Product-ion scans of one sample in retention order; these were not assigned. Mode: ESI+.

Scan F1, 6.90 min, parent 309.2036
    90.1264:21%
    135.0362:16%
    146.0710:13%
    146.9599:17%
    161.0909:18%
    175.0900:21%
    205.0999:13%
    239.1534:15%
    289.2130:12%
    291.1588:15%
    298.0412:16%
    307.1522:16%
    307.2220:12%
    309.2015:100%

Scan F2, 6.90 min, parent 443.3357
    95.0816:5%
    111.0432:4%
    121.0591:5%
    251.1927:4%
    283.1667:5%
    302.7492:5%
    309.1959:4%
    309.2776:7%
    340.1574:7%
    351.2072:7%
    383.3318:6%
    383.8853:5%
    435.8095:6%
    443.3346:100%

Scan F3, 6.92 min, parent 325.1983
    87.9724:6%
    125.0949:8%
    132.0466:6%
    146.0085:6%
    154.8258:9%
    155.1355:6%
    170.9854:7%
    263.2370:6%
    267.2722:6%
    286.2694:6%
    296.0520:7%
    314.3224:7%
    323.2751:9%
    325.1974:100%

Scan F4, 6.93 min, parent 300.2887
    95.0809:100%
    145.0816:45%
    147.1168:49%
    149.1221:44%
    151.1411:47%
    207.0655:49%
    239.2243:61%
    257.2431:45%
    264.2421:47%
    282.7885:45%
    285.9867:47%
    298.2331:52%
    298.3547:98%
    300.2855:58%

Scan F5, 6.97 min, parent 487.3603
    110.0973:3%
    187.1457:3%
    208.1264:4%
    233.0715:4%
    254.1156:4%
    255.2298:8%
    313.2120:4%
    350.2213:3%
    359.7408:3%
    416.8441:3%
    421.0884:4%
    451.9296:5%
    485.2894:4%
    487.3594:100%

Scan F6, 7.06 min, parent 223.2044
    76.8985:87%
    104.0497:43%
    111.0788:77%
    123.1084:100%
    136.1204:98%
    153.1219:57%
    165.0321:87%
    207.0281:83%
    208.0516:77%
    209.0891:85%
    213.0732:68%
    221.1631:77%

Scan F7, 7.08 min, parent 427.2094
    142.9333:7%
    151.0873:7%
    245.1642:7%
    248.8328:7%
    297.2859:7%
    311.2967:18%
    331.1378:7%
    339.3688:11%
    347.2483:11%
    381.7711:7%
    425.2137:9%
    425.2978:8%
    425.3686:12%
    427.2112:100%

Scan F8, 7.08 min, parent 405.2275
    160.0771:8%
    228.7864:13%
    259.1269:9%
    279.1592:11%
    297.1864:13%
    324.6767:8%
    325.2711:100%
    326.2741:35%
    341.2300:9%
    378.3355:8%
    389.3084:8%
    402.3669:8%
    403.2823:20%
    405.2306:13%

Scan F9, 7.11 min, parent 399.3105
    121.1030:4%
    161.1288:4%
    184.1091:3%
    225.1289:3%
    255.0428:3%
    294.7798:3%
    311.2949:8%
    312.2889:6%
    314.1144:3%
    343.7013:3%
    352.2316:4%
    354.1352:4%
    379.7986:3%
    399.3081:100%

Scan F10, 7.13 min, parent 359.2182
    147.1119:6%
    168.0059:6%
    192.0670:7%
    210.1062:6%
    227.1968:6%
    235.0768:7%
    267.2693:6%
    268.3021:5%
    286.7915:8%
    315.1944:6%
    337.1106:6%
    357.1110:6%
    357.2313:8%
    359.2191:100%

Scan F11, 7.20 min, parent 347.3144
    95.0357:55%
    113.1311:31%
    133.0799:100%
    142.1839:17%
    151.0958:50%
    152.0967:33%
    201.8920:37%
    233.9198:30%
    254.1344:29%
    283.2604:28%
    305.2369:43%
    331.2572:31%
    347.3139:20%

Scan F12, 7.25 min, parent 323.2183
    135.1195:44%
    160.1451:48%
    187.1240:12%
    223.1239:41%
    238.7260:20%
    265.2006:36%
    265.8978:9%
    285.2771:39%
    295.1044:39%
    305.0112:6%
    307.2605:42%
    321.1972:40%
    321.3042:35%
    323.2188:100%

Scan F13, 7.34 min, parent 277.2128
    147.0759:46%
    150.0594:26%
    150.9628:37%
    153.1246:42%
    183.1357:49%
    198.8445:30%
    217.1892:26%
    218.0905:44%
    222.0908:11%
    259.2426:28%
    265.9240:33%
    275.0684:37%
    275.1031:42%
    277.2142:100%

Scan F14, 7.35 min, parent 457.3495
    165.1296:11%
    176.1531:11%
    228.1249:16%
    306.2047:8%
    325.2870:9%
    368.1654:10%
    371.8172:10%
    384.8105:9%
    396.2897:11%
    405.7623:9%
    454.3150:9%
    455.1850:9%
    455.2795:9%
    457.3510:100%

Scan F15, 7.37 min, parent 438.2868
    133.0755:20%
    160.1201:21%
    203.1413:26%
    217.0249:20%
    228.0888:19%
    237.2235:19%
    257.1512:22%
    291.2169:22%
    299.2040:23%
    357.2844:20%
    395.1845:21%
    399.2227:20%
    399.6801:21%
    438.2910:100%

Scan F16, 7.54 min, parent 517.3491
    124.0749:11%
    161.1339:9%
    221.1338:8%
    267.1942:9%
    313.2635:8%
    431.2810:12%
    436.2072:9%
    456.3205:10%
    473.2995:9%
    488.0546:9%
    501.3060:9%
    515.0464:9%
    515.3918:100%
    517.3496:81%

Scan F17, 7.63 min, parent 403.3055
    77.9809:13%
    107.0863:15%
    109.0953:15%
    145.1034:17%
    171.1367:100%
    172.1427:32%
    231.1343:16%
    301.1898:14%
    337.2387:14%
    372.2429:16%
    377.2084:14%
    392.7558:16%
    401.3350:29%
    401.3833:15%

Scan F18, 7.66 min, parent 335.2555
    91.0526:14%
    114.0899:10%
    149.0201:9%
    179.9794:13%
    193.1192:9%
    207.1198:14%
    247.7791:11%
    288.2424:16%
    292.2348:14%
    311.1761:9%
    333.1724:10%
    333.2187:11%
    333.2444:17%
    335.2530:100%

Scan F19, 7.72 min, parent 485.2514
    109.0975:8%
    135.0433:8%
    151.8591:8%
    161.0937:6%
    170.1099:8%
    317.7191:7%
    344.2812:7%
    383.0482:7%
    411.2163:7%
    468.3645:7%
    482.8262:7%
    483.3303:12%
    483.3766:28%
    485.2502:100%

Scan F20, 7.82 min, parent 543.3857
    95.0785:5%
    203.1356:4%
    225.1111:7%
    237.1483:5%
    295.2106:5%
    311.1449:6%
    317.3181:6%
    328.2078:5%
    330.1503:5%
    436.2713:5%
    459.3552:5%
    479.4935:5%
    540.3382:5%
    543.3864:100%

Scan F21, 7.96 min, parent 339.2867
    141.0071:5%
    155.0042:5%
    185.0093:10%
    198.1826:5%
    203.0532:5%
    215.9706:5%
    223.1387:7%
    233.2509:6%
    294.3118:5%
    321.2115:4%
    334.1359:4%
    335.9900:5%
    337.1010:5%
    339.2869:100%

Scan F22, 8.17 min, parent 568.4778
    133.0852:20%
    177.1096:23%
    221.1352:23%
    229.1869:15%
    313.3160:21%
    327.2025:20%
    357.3350:15%
    404.0239:14%
    508.4061:14%
    548.3605:13%
    551.4519:100%
    552.4459:34%
    565.1675:13%
    568.4750:48%

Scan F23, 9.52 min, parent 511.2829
    142.9349:100%
    142.9589:16%
    144.9319:16%
    187.1433:14%
    321.9364:15%
    356.8334:14%
    373.7154:17%
    479.3356:29%
    480.3484:27%
    486.0920:17%
    508.4026:18%
    508.5462:15%
    509.2645:14%
    511.2851:37%

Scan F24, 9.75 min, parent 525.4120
    251.9817:10%
    270.9674:11%
    299.9543:10%
    320.8545:12%
    427.2850:12%
    430.9291:12%
    454.2886:12%
    507.0157:10%
    522.3450:15%
    522.5988:13%
    522.6791:10%
    523.0203:10%
    523.3720:10%
    525.4088:100%

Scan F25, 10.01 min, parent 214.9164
    97.9898:47%
    125.9835:44%
    128.0119:47%
    136.9741:47%
    138.0382:57%
    158.9290:87%
    161.0656:53%
    170.9294:79%
    171.9783:48%
    192.9755:42%
    193.1331:46%
    197.9556:45%
    198.9386:100%
    200.9375:51%

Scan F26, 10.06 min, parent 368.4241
    91.0564:9%
    95.0841:5%
    135.1193:10%
    142.8181:8%
    206.8763:7%
    300.2127:7%
    301.2135:6%
    308.3144:6%
    313.2927:5%
    324.3238:11%
    325.3329:8%
    366.1671:8%
    366.7340:9%
    368.4236:100%

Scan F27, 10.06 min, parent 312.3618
    106.9481:6%
    114.8926:7%
    117.9416:9%
    147.8077:6%
    155.0833:5%
    183.0626:4%
    216.2014:7%
    226.9447:8%
    238.9994:7%
    255.1060:4%
    271.7738:7%
    310.6740:5%
    312.3606:100%

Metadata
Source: Homo sapiens
Instrument: maXis
Study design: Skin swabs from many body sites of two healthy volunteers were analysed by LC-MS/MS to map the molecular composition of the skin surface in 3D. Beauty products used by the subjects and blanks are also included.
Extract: ethanol-water (1:1)
Method: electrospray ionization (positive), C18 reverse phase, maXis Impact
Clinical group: healthy
Material: skin swab
Project: 3D molecular analysis of skin surface -man -Woman. MS/MS Data
Repository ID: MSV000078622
